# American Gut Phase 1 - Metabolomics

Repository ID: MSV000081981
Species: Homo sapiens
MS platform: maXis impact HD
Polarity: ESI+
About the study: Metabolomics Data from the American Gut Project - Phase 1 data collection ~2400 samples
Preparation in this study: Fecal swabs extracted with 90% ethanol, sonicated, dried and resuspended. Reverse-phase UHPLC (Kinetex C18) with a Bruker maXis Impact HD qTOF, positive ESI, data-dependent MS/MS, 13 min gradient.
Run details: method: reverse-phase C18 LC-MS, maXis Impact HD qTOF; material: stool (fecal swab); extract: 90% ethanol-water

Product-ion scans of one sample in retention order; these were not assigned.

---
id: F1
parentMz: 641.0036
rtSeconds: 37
x: [116.9198, 163.0115, 204.9690, 205.0161, 227.8971, 260.9789, 276.9889, 332.1415, 404.9118, 430.9240, 453.9910, 478.8809, 498.0009, 501.9872, 540.0001, 602.0162, 603.0379, 640.9999]
relInt: [23, 21, 25, 22, 28, 34, 31, 21, 26, 32, 24, 22, 30, 23, 21, 41, 48, 100]

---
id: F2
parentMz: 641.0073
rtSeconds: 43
x: [140.0030, 251.9252, 298.8593, 313.0276, 371.0293, 412.4163, 477.9991, 483.0221, 485.0641, 514.6982, 524.0076, 527.0599, 550.1509, 602.0170, 615.7738, 626.9866, 637.9291, 641.0029]
relInt: [16, 10, 15, 12, 9, 15, 14, 9, 13, 10, 10, 12, 12, 50, 14, 11, 11, 100]

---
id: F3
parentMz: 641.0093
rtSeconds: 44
x: [213.9443, 265.0749, 271.9328, 275.9989, 282.1264, 429.1025, 455.9904, 477.9775, 478.7374, 500.4240, 538.0081, 546.9904, 562.0150, 570.8605, 593.5777, 602.0212, 622.0318, 641.0023]
relInt: [52, 37, 35, 41, 46, 46, 37, 37, 41, 41, 55, 44, 37, 35, 44, 85, 85, 100]

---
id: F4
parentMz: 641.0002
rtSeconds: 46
x: [255.9926, 262.9498, 370.8980, 373.9733, 381.9778, 394.9650, 395.0401, 484.8296, 521.9964, 543.0172, 557.9839, 562.0014, 563.2679, 583.0174, 602.0284, 603.0082, 603.9889, 619.9642]
relInt: [22, 19, 14, 19, 15, 13, 18, 13, 14, 20, 18, 15, 15, 27, 100, 21, 15, 15]

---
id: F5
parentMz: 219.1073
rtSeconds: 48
x: [90.9748, 130.9737, 132.0997, 136.9298, 146.0113, 169.9956, 173.1280, 184.1046, 187.1420, 217.1019]
relInt: [41, 29, 42, 23, 29, 32, 36, 28, 27, 100]

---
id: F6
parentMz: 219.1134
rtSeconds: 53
x: [83.0503, 124.0732, 135.0447, 150.0159, 164.9906, 195.0179, 197.0197, 201.1217, 204.9829, 207.0547, 217.1002, 219.1107]
relInt: [12, 15, 16, 13, 21, 13, 15, 12, 15, 17, 100, 61]

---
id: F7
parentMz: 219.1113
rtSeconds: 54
x: [90.0584, 130.9995, 164.9602, 173.1288, 185.8794, 193.1041, 196.9779, 217.1080]
relInt: [15, 16, 14, 11, 13, 17, 13, 100]

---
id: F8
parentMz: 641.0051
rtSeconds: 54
x: [135.0028, 239.1469, 260.1544, 284.8012, 389.9648, 414.8478, 436.3368, 455.9774, 519.9924, 522.0141, 525.1038, 540.0114, 551.2740, 602.0275, 603.0085, 618.0768, 637.9813, 641.0053]
relInt: [10, 8, 10, 9, 7, 10, 7, 7, 7, 7, 8, 7, 7, 23, 8, 7, 9, 100]

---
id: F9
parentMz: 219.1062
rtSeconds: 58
x: [97.9930, 112.8403, 118.0844, 130.0471, 174.0721, 176.9230, 176.9770, 177.0038, 194.9445, 203.1769, 208.9692, 217.1080, 219.1063]
relInt: [10, 22, 12, 11, 20, 20, 19, 11, 14, 9, 15, 100, 50]

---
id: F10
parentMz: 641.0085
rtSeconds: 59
x: [180.0625, 225.0655, 259.9125, 290.9143, 346.1164, 351.1241, 381.8274, 409.7475, 526.3134, 533.9179, 582.9769, 592.0235, 601.9708, 602.0260, 603.0110, 603.8832, 617.9590, 641.0162]
relInt: [16, 16, 20, 18, 22, 43, 15, 21, 24, 16, 23, 17, 19, 100, 19, 24, 22, 47]

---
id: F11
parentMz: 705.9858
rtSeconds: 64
x: [84.9578, 266.9291, 286.9355, 310.9949, 366.7905, 417.3343, 422.7406, 449.7238, 449.9958, 452.9847, 602.0270, 602.8655, 622.0242, 644.0120, 659.4557, 664.0590, 678.9783, 705.9775]
relInt: [9, 10, 7, 8, 11, 7, 7, 7, 8, 12, 37, 7, 7, 100, 7, 12, 8, 68]

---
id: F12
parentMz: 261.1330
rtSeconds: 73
x: [140.0319, 152.0786, 155.0875, 179.0294, 191.0399, 261.1294]
relInt: [11, 10, 7, 13, 5, 100]

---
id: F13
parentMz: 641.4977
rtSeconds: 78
x: [123.9947, 204.9752, 237.9229, 283.7256, 327.9667, 355.9470, 358.0127, 399.9882, 458.9712, 518.0109, 519.2454, 521.9918, 582.0093, 596.7920, 599.3248, 602.0170, 634.4089, 637.9542]
relInt: [24, 28, 27, 47, 36, 36, 29, 40, 27, 24, 35, 34, 100, 26, 33, 99, 30, 33]

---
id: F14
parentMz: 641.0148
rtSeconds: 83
x: [142.9428, 162.9644, 165.9940, 178.8981, 341.7647, 389.1485, 451.9060, 477.9757, 540.9964, 566.0349, 582.0070, 586.5276, 602.0239, 603.0274, 603.7339, 603.8345, 622.0576, 637.9768]
relInt: [19, 17, 27, 27, 19, 15, 17, 20, 19, 18, 34, 17, 100, 19, 36, 18, 18, 24]

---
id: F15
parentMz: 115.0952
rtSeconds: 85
x: [93.0370, 115.0962]
relInt: [22, 100]

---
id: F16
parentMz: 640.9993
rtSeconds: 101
x: [202.9779, 209.8542, 251.9492, 289.9377, 311.9442, 355.9550, 379.1064, 398.9412, 508.9543, 539.9974, 543.1996, 543.6247, 595.9946, 600.1532, 602.0153, 603.0376, 622.0289, 641.0015]
relInt: [6, 6, 8, 6, 6, 7, 6, 7, 7, 12, 7, 8, 11, 6, 45, 11, 6, 100]

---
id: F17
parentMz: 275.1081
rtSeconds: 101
x: [104.1042, 183.0303, 213.8853, 229.0230, 229.9869, 231.0849, 237.1228, 259.1155, 270.9358, 275.1085]
relInt: [5, 3, 3, 4, 3, 4, 3, 5, 4, 100]

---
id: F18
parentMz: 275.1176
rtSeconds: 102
x: [131.9724, 133.9536, 184.0650, 217.1018, 234.9530, 259.1156, 260.1132]
relInt: [48, 46, 48, 43, 100, 63, 41]

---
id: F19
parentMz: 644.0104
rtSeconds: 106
x: [253.8635, 296.9355, 393.9727, 417.7921, 440.9733, 455.9932, 518.0140, 560.1349, 569.5949, 582.1100, 586.4888, 602.0359, 640.9868, 641.0280, 641.2346, 641.5096, 641.9985, 644.0114]
relInt: [4, 4, 5, 4, 4, 3, 6, 4, 4, 4, 4, 12, 8, 11, 5, 5, 6, 100]

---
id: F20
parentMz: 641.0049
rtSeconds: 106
x: [186.9619, 267.9500, 270.0022, 317.9547, 355.9599, 358.9174, 417.7762, 420.9223, 493.9384, 501.1264, 515.1835, 531.5189, 542.0115, 548.9638, 562.0125, 602.0217, 622.0302, 641.0022]
relInt: [18, 21, 17, 16, 16, 18, 18, 19, 19, 17, 24, 24, 38, 19, 21, 100, 21, 62]

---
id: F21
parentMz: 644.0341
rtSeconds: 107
x: [125.0349, 131.9639, 244.9262, 271.7885, 275.1093, 336.8573, 359.0779, 435.1826, 517.9983, 572.7453, 572.9718, 582.0230, 601.9306, 602.0245, 608.0652, 641.0045, 641.5006, 642.0122]
relInt: [22, 22, 28, 24, 23, 22, 28, 24, 22, 22, 30, 32, 35, 100, 23, 96, 76, 31]

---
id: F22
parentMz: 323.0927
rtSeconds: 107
x: [74.9526, 179.0205, 185.9955, 198.9585, 207.0543, 251.0848, 251.8973, 263.1258, 277.0605, 277.0963, 278.1037, 284.9199, 295.0997, 296.1090, 297.0999, 318.8881, 321.1581, 321.2059]
relInt: [5, 6, 7, 5, 28, 27, 6, 6, 8, 100, 10, 7, 9, 6, 8, 8, 6, 6]

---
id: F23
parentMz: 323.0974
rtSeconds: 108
x: [145.0179, 159.0100, 163.0288, 171.0350, 177.1059, 181.0317, 190.0473, 195.0551, 207.0515, 233.0595, 247.0445, 251.0815, 269.0815, 277.0941, 278.0936, 292.9087, 295.1008, 313.0667]
relInt: [6, 4, 5, 6, 7, 11, 5, 5, 13, 9, 6, 38, 7, 100, 13, 5, 9, 8]

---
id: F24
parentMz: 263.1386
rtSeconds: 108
x: [114.0552, 132.0648, 153.0059, 157.0161, 206.9246, 208.0335, 217.0725, 221.8836, 237.0287, 240.0347, 246.1197, 260.7914, 261.0970, 261.1302]
relInt: [3, 3, 3, 3, 3, 2, 3, 5, 2, 3, 3, 3, 7, 100]

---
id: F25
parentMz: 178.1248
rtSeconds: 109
x: [119.0465, 131.0032, 134.0447, 135.0945, 159.9713, 164.9998, 171.0235, 178.1227]
relInt: [22, 8, 7, 9, 8, 10, 10, 100]

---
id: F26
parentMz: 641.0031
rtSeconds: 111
x: [125.9946, 136.0087, 278.9030, 288.8977, 298.2539, 339.2337, 376.8922, 389.9625, 452.8257, 473.8540, 477.9178, 478.7786, 497.9924, 583.0243, 602.0178, 617.9518, 637.5055, 641.0007]
relInt: [15, 16, 13, 14, 21, 18, 14, 13, 14, 16, 16, 15, 14, 40, 71, 17, 23, 100]

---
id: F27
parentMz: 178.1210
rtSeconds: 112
x: [91.0537, 119.0496, 126.9966, 163.0499, 166.0439, 169.9851, 172.9501, 178.1223]
relInt: [4, 10, 5, 5, 5, 5, 10, 100]

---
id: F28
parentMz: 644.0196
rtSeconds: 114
x: [119.0459, 336.1837, 351.9479, 360.2461, 393.9740, 395.9855, 438.1841, 496.3516, 542.0020, 601.8501, 602.0199, 637.9771, 640.8933, 640.9575, 641.0063, 641.5100, 642.0117, 644.0124]
relInt: [2, 2, 2, 2, 4, 2, 3, 2, 2, 3, 14, 4, 2, 3, 9, 6, 2, 100]

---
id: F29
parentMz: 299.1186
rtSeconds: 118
x: [130.9980, 133.0866, 135.0318, 135.1142, 136.0155, 145.0328, 161.0461, 174.9408, 178.0709, 178.1823, 179.0584, 222.1190, 224.0788, 225.0806, 236.0938, 247.0906, 281.2470, 289.1685]
relInt: [5, 7, 10, 7, 14, 4, 9, 5, 87, 4, 11, 5, 100, 17, 5, 5, 7, 7]

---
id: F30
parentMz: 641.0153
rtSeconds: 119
x: [100.9950, 132.1053, 210.9122, 243.9382, 271.9329, 290.9383, 331.1080, 350.1378, 385.0401, 457.0026, 500.0532, 500.8131, 524.9594, 543.1918, 582.0331, 602.0253, 619.8347, 630.9871]
relInt: [16, 19, 18, 15, 18, 18, 26, 25, 23, 16, 26, 18, 16, 16, 21, 100, 16, 22]

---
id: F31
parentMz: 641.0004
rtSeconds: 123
x: [90.9747, 146.9689, 185.9484, 290.9387, 298.8853, 310.9584, 372.9181, 416.9335, 422.8757, 456.9658, 505.1228, 540.0096, 542.7963, 562.9899, 602.0179, 622.0323, 639.2834, 641.0009]
relInt: [12, 10, 10, 11, 10, 12, 9, 10, 10, 12, 12, 17, 14, 15, 39, 14, 10, 100]

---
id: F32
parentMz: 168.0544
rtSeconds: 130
x: [84.9590, 89.0606, 100.0292, 113.0372, 117.0382, 125.9859, 126.0426, 126.9768, 133.9872, 135.0472, 138.9784, 139.0520, 143.9956, 146.0437, 147.0359, 148.0566, 163.0293, 168.0547]
relInt: [17, 2, 2, 5, 5, 2, 14, 3, 2, 3, 3, 7, 4, 3, 5, 5, 2, 100]

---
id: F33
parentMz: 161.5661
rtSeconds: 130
x: [100.9928, 113.0319, 117.0372, 119.0067, 126.0456, 137.0107, 139.0518, 143.0004, 145.0171, 147.0452, 148.0580, 150.0512, 152.0600]
relInt: [11, 35, 8, 13, 61, 19, 100, 13, 24, 16, 87, 7, 11]

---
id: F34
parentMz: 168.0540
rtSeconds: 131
x: [84.9603, 86.1004, 100.9908, 123.0085, 125.0233, 132.0507, 138.9517, 143.9981, 145.0188, 148.0578, 149.0168, 150.9614, 163.0240, 168.0544]
relInt: [6, 6, 8, 7, 8, 8, 4, 12, 11, 7, 7, 7, 5, 100]

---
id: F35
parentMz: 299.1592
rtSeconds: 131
x: [87.0449, 89.0594, 103.0374, 121.0523, 131.0678, 133.0856, 134.0837, 163.0965, 177.1123, 239.1502, 251.1457, 252.1557, 279.1349, 283.1745, 284.1764]
relInt: [3, 34, 15, 2, 2, 33, 4, 3, 15, 3, 4, 3, 2, 100, 5]

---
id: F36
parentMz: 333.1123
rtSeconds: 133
x: [105.0373, 170.0624, 187.1392, 188.0767, 188.9280, 189.0433, 193.0382, 204.9398, 228.8439, 250.9095, 255.1370, 271.1284, 275.1108, 286.2162, 288.0292, 317.0858, 333.1164]
relInt: [8, 6, 9, 6, 9, 7, 6, 6, 5, 7, 6, 7, 14, 10, 6, 8, 100]

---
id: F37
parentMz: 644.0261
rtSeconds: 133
x: [125.0959, 143.0699, 269.9991, 280.9380, 326.9098, 382.1290, 506.1613, 520.0752, 530.1827, 539.9597, 543.9514, 570.1117, 602.0225, 603.0297, 623.8422, 641.0046, 641.4805, 642.0067]
relInt: [18, 21, 16, 20, 16, 17, 18, 32, 24, 20, 20, 32, 58, 16, 19, 100, 26, 43]

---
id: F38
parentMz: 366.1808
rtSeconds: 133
x: [149.0230, 159.0147, 189.0407, 218.1172, 232.0814, 247.1430, 301.0594, 308.0012, 319.1052, 319.2036, 321.0959, 337.1995, 347.1674, 349.1781, 350.1723, 360.9552, 363.8627, 366.1799]
relInt: [7, 6, 7, 7, 6, 7, 11, 8, 7, 7, 7, 10, 100, 6, 9, 9, 6, 45]

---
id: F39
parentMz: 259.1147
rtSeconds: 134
x: [107.9715, 145.0319, 193.0423, 199.1179, 215.8264, 216.9429, 218.0652, 237.0285, 239.9745, 241.0426, 252.9447, 257.0999, 259.1148]
relInt: [3, 4, 3, 3, 5, 3, 3, 4, 3, 2, 4, 3, 100]

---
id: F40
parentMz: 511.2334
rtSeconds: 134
x: [125.0304, 205.8886, 213.1160, 217.1161, 251.0565, 259.0225, 305.1136, 336.0102, 341.2198, 349.1809, 383.1609, 385.9797, 452.8611, 493.1086, 508.0284, 508.2592, 509.1764, 511.2375]
relInt: [7, 7, 8, 10, 7, 6, 6, 7, 6, 16, 6, 6, 9, 6, 7, 10, 10, 100]

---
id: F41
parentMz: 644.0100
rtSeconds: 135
x: [154.9734, 247.9282, 331.9453, 346.1735, 357.7475, 477.9917, 491.5916, 519.0042, 522.0015, 526.1700, 551.2054, 558.3056, 563.9397, 582.0582, 602.0146, 603.0223, 641.0080, 644.0129]
relInt: [7, 6, 6, 7, 7, 6, 6, 8, 9, 6, 6, 6, 6, 7, 10, 7, 20, 100]

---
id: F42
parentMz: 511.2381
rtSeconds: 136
x: [145.0179, 177.0573, 207.0548, 317.8307, 321.1858, 327.1966, 331.1348, 349.1852, 367.8122, 383.1565, 423.5179, 444.1584, 490.1672, 509.1210, 509.1642, 509.2484, 509.5641, 511.2356]
relInt: [2, 2, 2, 3, 2, 2, 2, 14, 2, 3, 2, 2, 4, 4, 35, 2, 2, 100]

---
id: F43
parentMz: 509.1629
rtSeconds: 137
x: [169.1363, 172.0418, 184.9463, 199.0636, 215.0766, 265.0963, 276.1838, 277.0981, 281.0368, 327.1977, 349.1770, 369.0291, 397.2535, 464.7067, 469.0523, 480.7157, 507.1547, 509.1697]
relInt: [13, 8, 12, 8, 14, 14, 8, 11, 8, 8, 15, 10, 10, 9, 14, 9, 8, 100]

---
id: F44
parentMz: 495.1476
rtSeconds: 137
x: [100.9506, 131.0861, 142.9428, 175.1482, 183.0771, 239.0911, 244.9530, 287.1445, 375.1983, 390.9780, 391.1517, 410.9997, 415.1765, 452.7997, 475.1412, 493.1403, 493.2439, 495.1463]
relInt: [9, 10, 13, 16, 9, 6, 7, 8, 12, 7, 7, 11, 7, 7, 11, 9, 7, 100]

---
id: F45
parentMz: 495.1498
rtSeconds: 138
x: [129.1004, 130.0903, 250.0686, 250.0946, 255.0492, 303.1441, 324.1472, 347.1353, 369.1647, 375.2050, 376.2069, 377.1976, 437.0838, 451.6917, 464.0153, 470.1454, 493.1700, 495.1504]
relInt: [6, 11, 8, 6, 6, 6, 6, 8, 7, 11, 8, 10, 6, 9, 6, 6, 13, 100]

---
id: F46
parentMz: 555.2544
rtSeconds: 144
x: [149.0213, 181.1042, 213.1235, 240.0844, 283.1147, 290.9120, 321.9293, 356.6596, 369.1464, 393.2167, 430.1871, 439.0059, 442.4302, 461.1056, 482.9495, 546.2094, 552.2764, 553.1877]
relInt: [12, 12, 12, 30, 13, 12, 11, 14, 12, 52, 13, 14, 15, 22, 11, 20, 21, 100]

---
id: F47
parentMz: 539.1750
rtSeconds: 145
x: [85.0278, 89.0566, 167.0124, 314.0278, 329.1028, 351.1604, 358.1341, 388.0366, 391.1897, 419.2322, 434.0206, 437.2449, 439.2378, 456.0824, 504.5927, 532.9737, 537.2222, 539.1719]
relInt: [5, 4, 5, 4, 5, 5, 5, 4, 4, 11, 7, 10, 7, 4, 5, 5, 5, 100]

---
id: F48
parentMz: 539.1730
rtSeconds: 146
x: [150.1400, 206.0995, 209.0477, 237.0651, 280.1235, 283.1118, 349.6606, 376.9861, 419.2202, 420.2183, 437.2364, 454.0860, 471.0979, 512.2681, 523.2413, 536.7912, 537.2679, 539.1727]
relInt: [6, 4, 5, 9, 4, 7, 8, 6, 12, 5, 5, 5, 7, 5, 10, 5, 7, 100]

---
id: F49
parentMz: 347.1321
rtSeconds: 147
x: [84.0813, 129.0513, 160.0733, 195.9763, 245.0564, 251.0670, 273.0497, 307.8111, 313.1864, 328.2050, 329.1037, 331.1285, 345.1524, 347.1296]
relInt: [5, 4, 4, 5, 3, 5, 4, 5, 7, 4, 4, 5, 8, 100]

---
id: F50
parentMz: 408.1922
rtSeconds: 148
x: [86.0939, 151.0135, 177.0560, 271.0342, 275.1092, 319.1334, 328.1004, 337.0936, 337.9084, 357.3708, 363.1651, 364.1598, 376.1739, 377.6710, 406.1931, 406.2543, 408.1905]
relInt: [4, 7, 4, 5, 9, 7, 4, 6, 4, 4, 18, 6, 4, 4, 4, 4, 100]

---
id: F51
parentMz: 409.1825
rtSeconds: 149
x: [349.1795, 363.1602, 407.1892, 409.1843]
relInt: [2, 3, 92, 100]

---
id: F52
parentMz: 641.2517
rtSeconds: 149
x: [89.0596, 133.0858, 156.0109, 177.1112, 221.1407, 271.0318, 327.2003, 371.2279, 372.2301, 373.2314]
relInt: [19, 25, 10, 10, 3, 16, 3, 100, 18, 3]

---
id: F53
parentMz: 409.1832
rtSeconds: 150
x: [349.1856, 350.1923, 407.1889, 409.1852]
relInt: [9, 2, 100, 22]

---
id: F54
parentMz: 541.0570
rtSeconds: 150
x: [156.0112, 157.0159, 271.0316, 272.0345, 273.0269]
relInt: [40, 4, 100, 15, 10]

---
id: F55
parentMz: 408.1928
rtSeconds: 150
x: [349.1830, 350.1887, 408.1927]
relInt: [56, 6, 100]

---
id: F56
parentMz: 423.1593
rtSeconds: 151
x: [140.9962, 142.0579, 202.0098, 207.0489, 211.1099, 261.1278, 264.1442, 287.0881, 305.1524, 309.9503, 363.1575, 364.1630, 375.2558, 378.9407, 401.0324, 408.3743, 421.1685, 423.1560]
relInt: [3, 3, 2, 3, 3, 3, 3, 3, 3, 3, 16, 5, 3, 2, 2, 3, 100, 60]

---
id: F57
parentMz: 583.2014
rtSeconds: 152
x: [171.9814, 206.0486, 255.0946, 311.0645, 397.1801, 431.0127, 443.1463, 448.0990, 450.9545, 451.2159, 481.2737, 483.2697, 503.1275, 505.0965, 558.0110, 563.1989, 581.1991, 583.1994]
relInt: [9, 12, 8, 8, 8, 9, 8, 8, 8, 9, 8, 20, 8, 9, 33, 10, 8, 100]

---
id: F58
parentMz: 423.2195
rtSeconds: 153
x: [124.0717, 167.0938, 179.0127, 208.0600, 229.0580, 235.1086, 265.0935, 285.9448, 311.9402, 347.7111, 363.0096, 363.1593, 380.0607, 391.1996, 396.9378, 416.1892, 421.1654, 423.2191]
relInt: [5, 6, 6, 6, 5, 5, 7, 5, 5, 6, 5, 12, 8, 13, 6, 5, 100, 88]

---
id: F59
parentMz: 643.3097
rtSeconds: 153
x: [147.0654, 179.1177, 197.0348, 271.0052, 372.2242, 468.2031, 481.2627, 482.2613, 541.9955, 567.1163, 602.0239, 610.3504, 639.3471, 640.3071, 641.0066, 641.2333, 641.5136, 643.3149]
relInt: [6, 6, 6, 5, 5, 5, 13, 6, 7, 5, 12, 5, 5, 11, 15, 5, 10, 100]

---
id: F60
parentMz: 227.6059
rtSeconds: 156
x: [89.0598, 109.0484, 117.0312, 139.0514, 145.0175, 161.0641, 163.0282, 174.0727, 181.0359, 182.0418, 183.0773, 187.0206, 189.0436, 190.0470, 196.0846, 205.0918, 206.0900, 207.0573]
relInt: [7, 4, 4, 20, 10, 54, 24, 11, 18, 8, 64, 5, 20, 6, 4, 100, 5, 37]

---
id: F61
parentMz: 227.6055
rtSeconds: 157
x: [115.9576, 126.0439, 139.0516, 145.0168, 149.0275, 161.0653, 163.0266, 174.0773, 175.0763, 177.0320, 181.0387, 183.0774, 187.0269, 189.0433, 205.0331, 205.0896, 206.0897, 207.0571]
relInt: [8, 12, 12, 33, 5, 26, 14, 6, 5, 4, 19, 39, 5, 17, 7, 100, 5, 41]

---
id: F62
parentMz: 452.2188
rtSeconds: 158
x: [393.2102, 394.2122, 452.2189]
relInt: [52, 9, 100]

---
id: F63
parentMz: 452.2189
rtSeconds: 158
x: [393.2088, 394.2103, 452.2188]
relInt: [61, 9, 100]

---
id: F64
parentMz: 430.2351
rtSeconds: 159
x: [87.0429, 89.0596, 103.0372, 131.0707, 133.0855, 147.0645, 148.0727, 175.0957, 177.1111, 191.0903, 221.1367, 279.1396, 371.2338, 383.2250, 411.2297, 415.2545, 416.2589, 430.2349]
relInt: [6, 31, 18, 4, 43, 5, 3, 4, 26, 4, 8, 4, 5, 4, 4, 100, 11, 6]

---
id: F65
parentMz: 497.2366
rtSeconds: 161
x: [393.2089, 407.1936, 451.2175, 495.2407, 497.2360]
relInt: [2, 2, 2, 100, 97]

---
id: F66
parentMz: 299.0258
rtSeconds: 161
x: [75.0024, 93.0303, 115.0220, 116.0276, 120.0443, 131.0678, 136.0387, 148.0501, 163.0385, 167.0826, 184.0067, 185.0119, 220.1275, 234.0397, 239.0544, 259.8449, 297.1305, 299.0235]
relInt: [8, 9, 12, 26, 15, 10, 27, 9, 8, 6, 100, 18, 11, 6, 8, 10, 12, 60]

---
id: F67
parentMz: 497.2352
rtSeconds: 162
x: [275.1093, 495.2404, 497.2367]
relInt: [2, 89, 100]

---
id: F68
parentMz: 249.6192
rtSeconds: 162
x: [89.0609, 124.0405, 139.0511, 145.0169, 148.0572, 161.0646, 163.0284, 174.0729, 181.0388, 183.0776, 189.0430, 196.0875, 205.0906, 207.0545, 225.0636, 227.1034, 228.1052, 233.0681]
relInt: [11, 19, 9, 14, 8, 35, 22, 11, 17, 28, 19, 13, 51, 44, 8, 100, 9, 40]

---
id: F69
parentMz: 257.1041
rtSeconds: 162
x: [89.0596, 125.0249, 138.0328, 140.1146, 146.0439, 147.0386, 160.0470, 160.9874, 174.0738, 178.9994, 181.0510, 182.0617, 183.0585, 205.0145, 220.0861, 235.0925, 249.0403, 257.1030]
relInt: [10, 8, 13, 4, 6, 30, 17, 4, 11, 9, 5, 9, 5, 11, 5, 6, 24, 100]

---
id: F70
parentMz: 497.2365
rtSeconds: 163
x: [437.2364, 495.2420, 497.2368]
relInt: [7, 100, 32]

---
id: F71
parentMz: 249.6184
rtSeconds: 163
x: [89.0571, 106.0298, 124.0383, 139.0511, 145.0177, 161.0640, 163.0264, 181.0378, 183.0773, 189.0447, 196.0880, 205.0385, 205.0911, 207.0532, 218.0976, 225.0646, 227.1031, 233.0728]
relInt: [17, 10, 49, 17, 15, 47, 17, 13, 50, 21, 18, 9, 52, 46, 13, 8, 100, 20]

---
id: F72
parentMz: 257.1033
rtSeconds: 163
x: [117.0931, 126.0410, 138.0315, 147.0389, 148.0426, 158.0504, 159.0478, 160.0456, 161.0668, 195.0566, 204.0714, 205.0914, 222.0185, 226.0864, 233.0497, 234.0665, 249.0369, 257.1032]
relInt: [10, 10, 14, 16, 22, 9, 26, 35, 39, 10, 15, 24, 23, 13, 16, 10, 17, 100]

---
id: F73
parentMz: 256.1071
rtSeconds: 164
x: [139.0507, 146.0387, 147.0398, 161.0627, 163.0262, 174.0708, 175.0769, 183.0355, 183.0799, 205.0934, 215.0458, 218.1028, 227.1002, 233.0607, 234.0914, 239.1535, 249.0401, 256.1063]
relInt: [15, 10, 7, 11, 12, 6, 5, 5, 7, 6, 7, 7, 6, 11, 10, 9, 6, 100]

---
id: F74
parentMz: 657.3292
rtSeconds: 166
x: [129.0694, 159.0066, 243.9434, 274.9312, 347.1252, 393.2180, 525.3016, 538.0084, 550.9558, 569.3173, 588.5234, 602.0425, 605.2004, 607.9520, 642.2532, 654.2963, 655.3185, 657.3287]
relInt: [5, 4, 4, 4, 4, 4, 9, 4, 5, 4, 6, 4, 4, 4, 5, 4, 6, 100]
